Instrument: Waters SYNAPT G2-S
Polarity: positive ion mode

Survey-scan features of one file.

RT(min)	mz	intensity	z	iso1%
2.39	570.594	3.6e2	-	-
2.41	319.125	1.4e3	-	-
2.41	364.021	9.6e2	-	-
2.41	779.147	9.4e2	-	-
2.41	122.024	7.3e2	-	-
2.41	136.075	5.3e2	-	-
2.41	130.086	5.2e2	-	-
2.41	227.970	5.1e2	-	-
2.41	231.139	3.6e2	-	-
2.41	134.070	3.6e2	-	-
2.41	207.116	3.6e2	-	-
2.41	801.244	3.5e2	-	-
2.43	257.029	1.2e3	-	-
2.43	211.996	8.4e2	-	-
2.43	279.092	7.9e2	-	-
2.43	780.148	7.8e2	-	-
2.43	705.127	7.1e2	1	58
2.43	191.081	5.2e2	-	-
2.43	159.018	4.5e2	-	-
2.43	229.100	4.0e2	-	-
2.43	257.046	4.0e2	-	-
2.43	230.138	3.9e2	-	-
2.43	530.526	3.8e2	-	-
2.43	633.178	3.5e2	-	-
2.43	190.013	3.5e2	-	-
2.45	335.099	1.1e3	1	23
2.45	282.132	7.1e2	-	-
2.45	178.024	6.7e2	-	-
2.45	475.136	6.6e2	-	-
2.45	111.091	4.9e2	-	-
2.45	124.086	4.8e2	-	-
2.45	225.109	4.3e2	-	-
2.45	283.134	4.2e2	-	-
2.45	272.093	3.9e2	-	-
2.47	458.092	4.4e2	-	-
2.47	800.245	4.0e2	-	-
2.49	164.070	3.8e2	-	-
2.49	485.044	3.5e2	-	-
2.51	240.231	4.4e2	-	-
2.51	241.272	4.3e2	-	-
